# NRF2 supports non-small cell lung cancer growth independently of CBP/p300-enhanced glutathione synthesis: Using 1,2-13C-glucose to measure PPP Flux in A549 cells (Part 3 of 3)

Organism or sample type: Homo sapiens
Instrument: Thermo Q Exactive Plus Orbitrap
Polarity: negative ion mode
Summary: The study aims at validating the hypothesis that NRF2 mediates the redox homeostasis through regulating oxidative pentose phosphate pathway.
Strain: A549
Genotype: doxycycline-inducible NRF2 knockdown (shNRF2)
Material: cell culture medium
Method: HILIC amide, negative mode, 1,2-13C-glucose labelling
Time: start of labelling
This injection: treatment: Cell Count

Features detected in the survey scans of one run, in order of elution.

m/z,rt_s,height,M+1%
149.993,108,2.1e5,-
119.016,108,1.0e6,-
232.031,108,2.3e5,-
262.091,108,1.4e5,-
301.051,108,7.1e4,-
354.086,108,1.0e5,-
248.998,108,9.8e4,-
235.072,108,9.8e4,-
149.045,108,9.8e4,-
148.906,109,6.9e4,-
125.899,109,6.9e4,-
249.096,109,2.9e5,-
159.102,110,1.0e5,-
248.944,110,7.7e4,-
119.016,110,9.7e5,-
180.050,110,7.3e4,-
178.050,110,1.8e5,-
285.271,110,8.4e4,-
157.993,110,7.1e4,-
135.970,110,1.0e6,-
242.043,110,6.8e5,-
86.023,110,1.4e5,-
392.846,111,1.4e5,-
261.134,111,1.2e5,-
211.097,111,1.0e5,-
168.066,111,9.4e4,-
207.050,111,9.3e4,-
116.971,111,8.0e4,-
208.072,111,7.8e4,-
85.028,112,2.3e5,-
85.998,112,2.1e5,-
278.972,112,1.2e5,-
379.252,112,8.4e4,-
117.927,112,8.8e5,11
72.992,112,1.3e5,-
142.040,112,8.3e4,-
248.842,113,3.0e5,-
147.029,113,1.7e5,-
100.932,113,1.4e5,-
248.948,113,8.1e4,-
112.998,113,6.9e4,-
99.044,113,1.1e5,-
125.899,113,8.3e4,-
192.911,113,9.6e4,-
144.922,113,7.5e4,-
94.029,113,7.2e4,-
117.927,114,1.1e6,8
272.883,114,3.0e5,-
273.883,114,7.9e4,-
158.938,114,8.3e5,-
136.891,114,3.6e5,-
118.926,114,2.6e5,-
161.913,114,2.0e5,-
135.894,114,1.5e5,-
158.081,114,8.0e4,-
201.905,114,7.6e4,-
114.933,114,4.4e5,-
132.922,114,1.4e5,-
159.938,114,1.4e5,-
99.924,114,1.2e5,-
115.919,114,8.1e4,-
137.023,114,7.0e4,-
100.932,115,1.5e5,-
294.982,115,1.0e5,-
156.990,115,9.1e5,-
125.042,115,1.7e5,-
223.046,115,1.1e5,-
119.016,115,9.5e5,-
314.930,115,8.9e4,-
192.883,116,1.2e5,-
125.899,116,7.0e4,-
295.264,116,6.7e4,-
156.997,116,2.0e5,-
95.024,116,1.4e5,-
127.000,116,1.0e6,5
92.024,116,1.2e5,-
299.006,116,8.4e4,-
239.138,116,7.9e4,-
119.016,116,9.8e5,-
383.881,116,4.8e5,-
390.847,116,1.3e5,-
248.948,116,9.6e4,-
337.236,116,9.2e4,-
248.846,117,5.1e5,-
248.994,117,1.2e5,-
91.029,117,6.5e5,-
146.907,117,1.7e5,-
285.271,117,7.8e4,-
142.040,117,6.9e4,-
312.172,117,6.7e4,-
131.060,117,1.2e5,-
135.970,118,9.4e5,-
249.103,118,3.5e5,-
298.156,118,1.3e5,-
305.023,118,7.5e4,-
238.135,118,5.1e5,-
171.873,118,1.1e5,-
127.000,118,9.9e5,-
129.091,119,4.0e5,-
117.054,119,2.4e5,-
